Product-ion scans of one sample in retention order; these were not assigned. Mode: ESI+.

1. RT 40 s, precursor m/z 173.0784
84.0803 795
84.9618 658
86.0964 953
98.9791 976
113.0368 545
114.0408 863
116.0434 863
122.0408 999
124.9879 863
128.1031 613
130.9636 613
137.0615 590
142.9972 658
148.9767 522
155.9598 613
157.0885 772
170.0698 908

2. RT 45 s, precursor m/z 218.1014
81.0381 465
84.9611 356
85.9652 277
90.9023 247
113.1016 425
118.0331 495
122.0406 356
128.9859 237
135.0007 218
141.0229 396
143.0357 603
144.0782 999
146.9951 445
161.0621 406
165.0101 910
170.0706 366
179.0611 989
182.0995 277
189.0402 277
192.1057 346
197.0998 307
207.0578 406

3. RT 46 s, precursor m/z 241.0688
84.0814 68
89.0616 245
97.0619 76
98.9750 83
109.0997 89
118.0934 81
124.9930 76
137.0439 106
159.0629 195
181.0468 362
182.0535 180
183.0459 78
189.0444 68
193.1028 89
200.1286 104
207.0548 101
209.9753 114
210.0040 78
212.1190 180
215.0795 76
222.1247 116
241.0686 999

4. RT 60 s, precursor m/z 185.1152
90.9504 44
91.9537 25
103.0571 75
114.9712 142
116.9717 29
117.9807 177
125.9867 83
128.9509 110
135.9905 65
137.1049 52
138.0128 62
142.9888 129
143.9604 40
146.9639 69
160.9736 44
161.9685 144
164.0281 40
178.9874 46
179.9525 87
179.9842 39
181.9490 27
185.1145 999

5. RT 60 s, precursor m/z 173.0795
84.9578 51
130.9647 171
148.9794 354
150.0174 470
173.0790 999

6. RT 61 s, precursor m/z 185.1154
90.9474 83
98.9635 51
116.1104 60
116.9763 175
117.9794 102
119.9614 60
133.9507 60
144.9670 49
146.9604 154
160.9670 55
178.9901 62
181.9495 75
185.1148 999

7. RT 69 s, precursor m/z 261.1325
113.9657 135
138.9687 131
165.0203 147
165.0501 99
171.9828 139
191.0036 178
192.9934 369
214.1318 131
219.0975 151
234.1263 99
235.0626 95
254.0938 218
261.1337 999

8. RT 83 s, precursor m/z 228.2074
83.0924 177
89.9389 108
98.9795 126
115.9764 119
119.9516 195
120.9555 126
128.9561 173
136.9473 101
154.9688 144
161.9556 159
163.9424 274
181.9495 999
183.1455 170
186.9565 350
193.0865 133
196.2310 144
199.9478 123
204.0595 101
204.9696 166
205.1432 151
205.9384 126
209.1063 137

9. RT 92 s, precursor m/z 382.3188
119.0573 43
131.0831 54
156.1392 569
163.0057 40
183.1491 999
184.1505 153
186.0614 61
188.9738 53
195.1254 40
200.1805 51
204.0999 56
216.0911 48
221.0396 48
233.0447 46
275.1365 54
303.0338 50
303.1247 53
331.0573 45
352.8980 42
357.0549 58
361.2385 46
375.2228 53

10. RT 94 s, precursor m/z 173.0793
84.9586 122
88.0145 107
88.9464 117
97.9929 446
102.9717 365
108.9878 157
116.0064 172
122.0184 177
136.0735 335
140.0396 172
145.0633 137
147.0735 188
148.8199 172
149.0314 172
149.0559 183
149.9417 304
150.0157 314
150.1149 91
155.0076 162
159.0400 193
167.9489 274
173.0778 999

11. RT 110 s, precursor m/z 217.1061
110.9963 98
117.9280 94
132.0860 211
133.9295 86
166.9481 164
175.1348 140
217.1061 999

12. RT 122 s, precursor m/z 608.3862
89.0613 835
131.0746 365
133.0865 436
134.0921 224
147.0646 142
149.0249 138
177.1131 567
178.1198 205
191.0906 157
221.1441 261
244.0961 145
266.1630 216
284.1781 138
348.0967 145
368.8979 160
450.2354 142
466.3035 149
471.6623 142
547.3331 160
591.3501 999
592.3662 380
608.3820 630

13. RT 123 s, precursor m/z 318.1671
81.0688 89
107.0474 83
124.0509 102
124.0830 153
125.9643 115
130.0660 111
133.0838 111
136.9565 92
155.1382 99
183.0408 124
239.0411 102
240.7962 102
241.1010 99
250.9285 105
253.8876 108
263.8835 105
265.9028 102
266.9133 124
273.1506 102
283.1938 89
301.1468 118
318.1667 999

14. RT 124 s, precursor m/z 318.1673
89.0569 111
93.0603 153
133.0879 159
135.1212 153
148.9929 254
159.0944 143
159.9672 132
160.0952 132
181.1037 169
186.0879 148
189.0469 153
207.7792 222
216.1200 143
233.0856 259
235.0970 100
281.1849 174
303.0997 169
318.1658 999

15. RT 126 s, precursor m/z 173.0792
125.9584 101
130.1014 221
130.9659 101
131.9298 163
131.9952 89
142.9854 143
145.0497 197
150.0166 139
167.9492 97
167.9710 159
173.0801 999

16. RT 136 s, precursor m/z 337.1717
89.0587 234
133.0861 111
144.0759 57
163.0273 135
166.0911 218
168.1247 77
173.0723 80
177.1167 176
183.0203 72
183.0762 77
184.0799 54
189.0389 107
192.1059 74
221.0406 57
222.0612 60
233.0746 144
251.0808 78
265.9941 53
285.0739 62
291.1709 86
335.1644 54
337.1685 999

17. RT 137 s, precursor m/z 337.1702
86.0998 127
89.0613 173
115.0867 70
120.0856 85
121.0848 103
124.0782 143
133.0890 238
136.0757 83
143.1203 260
144.0774 173
145.0221 101
161.0410 91
177.1122 75
180.0919 81
187.0028 91
192.0066 81
216.9000 123
218.1061 97
252.0675 93
259.1516 93
303.3153 107
337.1686 999

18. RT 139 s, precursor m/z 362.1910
78.9916 30
79.0575 29
81.0737 27
87.0456 32
89.0619 95
109.1029 29
123.0772 30
133.0878 93
155.0646 27
175.0754 30
177.1152 43
179.0840 32
189.0756 30
193.0748 30
199.0909 29
211.1441 37
254.1475 31
303.8329 30
318.1368 29
359.6953 68
360.6735 35
362.1939 999

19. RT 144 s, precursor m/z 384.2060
80.0553 105
89.0603 593
102.0695 69
124.0806 81
133.0865 335
134.0973 28
144.0803 25
146.0927 52
147.0195 23
155.0994 53
166.0941 45
177.1151 109
183.1110 26
188.1074 30
239.1464 27
321.1085 25
331.2214 37
347.1584 24
366.1332 26
381.7034 45
382.2003 35
384.2060 999

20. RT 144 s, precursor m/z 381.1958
89.0607 999
102.0685 172
103.0359 112
132.0726 89
133.0884 395
144.0778 187
151.0837 85
160.1163 89
161.0616 106
162.0752 110
177.1134 241
188.1046 230
193.1039 85
195.1137 104
218.0947 85
221.1442 189
246.0770 91
318.1240 102
321.0830 85
335.0576 93
361.1753 89
381.1997 538

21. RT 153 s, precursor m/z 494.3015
80.0564 54
87.0465 115
89.0598 999
90.0637 75
102.0692 162
111.0723 69
124.0804 144
131.0735 47
133.0864 668
134.0897 41
144.0769 44
146.0897 50
155.1001 131
166.0901 52
174.1835 43
177.1138 283
193.0493 85
221.1397 53
283.1732 43
475.2653 133
481.2628 45
491.2502 91

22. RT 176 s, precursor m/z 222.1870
148.0818 39
149.0982 75
151.0977 61
162.1312 55
163.1128 110
166.1180 61
181.1535 75
192.1361 41
222.1869 999

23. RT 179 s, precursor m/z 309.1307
81.0713 121
83.0060 106
107.0870 165
119.0642 106
143.0489 100
151.0887 106
158.0580 100
173.1064 82
176.1292 147
180.1022 139
184.0765 118
187.8793 91
197.0982 109
226.1326 82
230.1617 141
247.1382 82
255.2089 91
264.0825 88
272.0972 97
273.1807 121
307.1968 82
309.1335 999

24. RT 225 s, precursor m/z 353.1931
95.0846 131
105.0730 72
107.0851 48
110.1041 54
115.0533 66
119.0863 58
133.0842 86
149.1267 52
151.1397 62
160.1253 50
177.9956 54
179.0350 64
179.1429 62
217.1862 56
226.0628 62
292.1702 48
293.1324 56
294.1823 82
337.2534 78
351.1720 80
351.2249 48
353.1974 999

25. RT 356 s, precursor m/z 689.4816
117.0903 8
131.0875 5
174.1168 8
193.0488 5
283.2659 5
297.2786 10
298.2845 22
308.2990 5
419.2257 16
668.5269 5
686.9477 8
687.4668 6
689.4806 999

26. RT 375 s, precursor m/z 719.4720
117.0896 14
129.0721 18
131.0836 15
177.1620 14
276.1146 13
311.2953 55
464.2782 15
659.4792 48
717.4778 645
717.6882 13
719.4719 999

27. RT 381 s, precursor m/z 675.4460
87.0406 28
95.0499 22
95.0856 24
117.0925 47
123.1182 24
151.1547 21
166.1320 21
185.1359 22
216.1421 24
233.1754 22
244.1556 22
299.2669 22
311.3029 40
331.9254 20
342.3024 21
466.7997 25
597.4489 20
615.4312 30
616.4492 32
672.7822 22
673.4482 755
675.4443 999

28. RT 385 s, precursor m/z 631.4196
125.1352 8
133.0827 12
146.0941 8
155.0897 8
161.1414 9
175.1146 9
182.0916 16
192.1392 13
219.2101 8
273.2481 9
284.1536 13
309.2453 8
311.2978 10
347.1220 11
363.1708 13
380.7372 8
568.4177 17
571.4172 17
626.1952 8
629.2950 10
629.4238 327
631.4192 999

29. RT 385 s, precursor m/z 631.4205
87.0422 13
91.0574 14
95.0842 16
136.0778 16
145.1034 13
156.1050 22
176.0618 21
177.1586 19
182.0826 20
210.0810 21
284.1506 34
311.2946 31
319.1358 17
344.1615 22
363.1639 14
456.2916 13
568.4288 24
569.4371 14
571.4188 28
572.4106 15
629.4259 453
631.4206 999

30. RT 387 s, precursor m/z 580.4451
87.0496 21
103.0748 23
117.0849 24
125.1353 20
133.0878 46
271.2605 25
275.1150 29
297.1527 32
301.1342 31
311.2958 999
312.2995 228
319.1368 142
327.1966 29
519.3636 28
527.3914 82
577.4070 31

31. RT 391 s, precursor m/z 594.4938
89.0602 32
133.0855 48
177.1147 24
311.2954 999
312.2986 193
313.3059 21
549.4335 105
550.4409 40
591.3932 21
594.4940 525

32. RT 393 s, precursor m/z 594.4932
85.1045 31
89.0597 55
107.0832 40
119.0848 27
133.0848 54
149.0589 46
177.1127 51
184.1752 27
200.1151 27
221.1439 28
307.2635 27
310.8058 32
311.2948 999
312.3001 182
342.2904 31
463.3916 31
506.2266 27
549.4479 62
584.6964 37
591.3873 35
592.3847 37
594.5001 229

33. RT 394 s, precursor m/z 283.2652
83.0485 166
85.1024 213
95.0890 233
97.0996 233
108.0895 213
109.1028 280
113.0993 226
116.1086 539
130.1201 226
135.1203 266
139.1081 433
153.1333 160
154.1379 246
177.1647 206
247.2393 413
248.2443 240
265.2547 266
281.2395 140
283.2662 999

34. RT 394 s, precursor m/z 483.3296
82.0632 24
91.0541 21
95.0883 16
97.1080 26
113.1339 22
122.1096 14
125.1333 18
131.0893 16
163.0721 15
181.0867 15
191.0155 14
290.1642 23
296.8236 17
311.2942 15
313.2946 25
314.2869 17
368.1924 15
448.4066 18
480.4326 26
481.3555 21
481.4458 18
483.3300 999

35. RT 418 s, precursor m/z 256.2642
132.0756 123
256.2647 999

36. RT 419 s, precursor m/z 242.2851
78.8736 912
81.0701 999

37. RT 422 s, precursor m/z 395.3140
81.0676 71
109.1015 85
113.0982 78
141.0834 50
151.1507 73
174.1830 82
199.1866 82
216.1864 27
233.1250 48
255.1995 82
276.9912 25
277.0645 37
281.2390 64
289.9586 80
325.2826 44
331.3308 57
349.2712 53
377.3260 41
393.3246 137
393.7353 57
395.3194 999

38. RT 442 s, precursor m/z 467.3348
95.0876 36
98.0585 33
98.9863 38
105.0764 34
109.1029 32
128.0478 36
135.0978 33
147.1219 29
148.9958 37
170.0728 38
199.1499 36
240.2450 40
258.2057 57
265.2128 38
299.2736 36
341.1847 46
351.2878 39
439.3965 50
450.4317 31
464.4280 93
465.4269 63
467.3340 999

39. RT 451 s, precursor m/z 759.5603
98.9860 7
107.0844 5
110.0629 5
123.1198 6
133.0857 12
367.3563 44
368.3596 37
369.3641 17
419.2233 9
421.2243 6
755.6113 12
756.0111 7
756.6135 17
757.5388 12
757.6151 5
759.5581 999

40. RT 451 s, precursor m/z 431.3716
85.1023 38
98.9846 999
116.9942 116
151.0754 22
165.0887 30
191.1060 20
311.2948 182
312.3055 32
429.3714 54

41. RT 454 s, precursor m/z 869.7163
98.9848 999
116.9954 59
267.1724 186
268.1778 31
435.3615 194
436.3647 42
533.2571 32
593.2726 25

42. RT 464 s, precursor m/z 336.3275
81.0727 65
86.0588 67
95.0842 55
109.0867 61
112.1251 84
122.0934 67
139.1553 96
140.1444 63
150.0938 84
161.1374 94
171.1177 74
175.1486 43
207.2134 55
212.1939 37
225.1279 100
297.2587 61
320.3008 65
334.3558 41
336.3252 999

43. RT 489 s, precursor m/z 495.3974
85.1009 34
98.9847 999
116.9943 123
236.2339 28
267.1740 117
283.1773 22
369.3696 21
492.4606 37
493.4316 27
495.4037 98

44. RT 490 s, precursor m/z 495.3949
87.0451 25
98.9846 999
116.9947 126
135.1174 21
187.0417 21
236.2375 31
254.2512 40
264.2703 59
267.1728 36
435.3727 32
457.3404 20
462.4709 23
492.4780 33
493.4595 38
495.3985 64

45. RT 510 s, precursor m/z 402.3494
83.0879 10
89.0391 9
107.0488 19
108.0569 27
109.0668 15
115.0537 16
121.0640 21
123.0464 25
136.0520 87
137.0600 385
138.0675 130
149.0628 11
149.0977 22
150.0682 59
151.0776 48
161.0593 12
163.0762 63
165.0718 10
177.0919 233
178.0944 18
201.1633 9
402.3498 999

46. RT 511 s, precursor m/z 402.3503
107.0500 47
109.0622 38
113.1309 23
121.0666 88
133.1073 18
136.0508 148
137.0604 476
138.0672 114
148.0548 16
149.0925 28
149.1322 22
159.0786 15
162.0683 37
163.0793 55
177.0916 321
178.0992 44
191.1093 51
192.1133 24
233.1528 17
235.1348 18
309.1636 20
402.3489 999

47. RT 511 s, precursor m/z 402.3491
79.0545 74
81.0618 29
111.1156 53
121.0723 34
131.0837 35
136.0532 173
137.0581 271
138.0681 62
147.0368 32
149.0605 52
149.0978 50
150.0663 50
163.0753 82
177.0921 226
178.0893 34
183.1181 31
193.1019 26
203.1551 27
255.2942 34
359.3026 35
400.3740 33
402.3498 999

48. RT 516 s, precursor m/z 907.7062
227.2014 66
255.2323 999
256.2364 175
283.2638 919
284.2667 195
311.2938 63

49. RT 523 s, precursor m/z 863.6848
227.2029 66
255.2327 999
256.2356 151
283.2645 964
284.2676 166
285.2680 22
311.2958 69

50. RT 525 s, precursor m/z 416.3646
76.0394 38
83.0831 38
95.0853 32
105.0699 28
122.0716 68
123.0811 138
124.0816 25
127.0559 24
135.0798 29
145.0986 25
149.0974 37
150.0673 129
151.0763 999
152.0782 85
163.1078 32
173.0949 27
176.0823 25
177.0902 51
191.1073 123
205.1229 60
414.3817 38
416.3654 786

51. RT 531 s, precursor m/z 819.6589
227.2020 59
255.2331 999
256.2364 148
283.2640 941
284.2679 177
311.2953 68
656.6243 24

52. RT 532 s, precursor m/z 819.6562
227.2017 103
255.2325 999
256.2366 147
283.2641 943
284.2671 182
311.2944 103
312.2987 23

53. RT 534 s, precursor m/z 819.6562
227.2007 413
228.2063 97
255.2324 979
256.2372 132
283.2639 999
284.2661 163
285.2681 24
311.2951 420
312.3001 80
656.6265 21

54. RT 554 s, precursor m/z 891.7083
255.2318 203
256.2317 30
283.2626 999
284.2652 175
311.2944 226
312.2984 36

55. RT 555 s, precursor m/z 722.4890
83.0496 29
119.0845 39
147.1151 52
175.0133 50
251.0450 170
327.0769 286
328.0793 54
363.1693 58
383.1377 168
384.1460 45
439.2020 491
440.2096 133
495.2631 879
496.2744 178
551.3292 136
552.3158 53
607.3904 281
608.3945 105
663.4514 999
664.4576 539
665.4707 117
685.4354 88

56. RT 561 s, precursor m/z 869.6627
79.0570 6
81.0684 8
89.0579 8
256.2375 11
283.2624 56
284.2647 46
311.2907 14
312.2962 6
321.2432 6
460.2182 10
505.1061 5
506.2052 6
535.2587 6
565.2839 8
579.8348 6
593.2994 8
613.4495 22
784.1186 6
865.7250 23
866.1203 7
866.7132 6
869.6669 999

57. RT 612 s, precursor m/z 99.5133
74.9384 137
87.0034 303
96.0096 401
97.0092 999
98.0037 222

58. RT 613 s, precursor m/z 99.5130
87.0046 213
88.0023 70
96.0095 530
96.9616 81
97.0114 999
97.1239 57
98.0083 139

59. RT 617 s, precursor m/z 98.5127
86.0020 63
87.0062 298
90.9472 58
96.0106 999
97.0116 214

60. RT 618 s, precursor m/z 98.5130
86.0109 150
87.0060 560
90.9861 162
96.0104 999

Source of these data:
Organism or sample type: Homo sapiens
Mass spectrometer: maXis
Preparation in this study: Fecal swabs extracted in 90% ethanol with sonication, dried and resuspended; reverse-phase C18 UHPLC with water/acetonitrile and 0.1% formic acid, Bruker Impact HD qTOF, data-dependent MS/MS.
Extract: 90% ethanol
Material: feces (swab extract)
Title: AMG 500 09202016
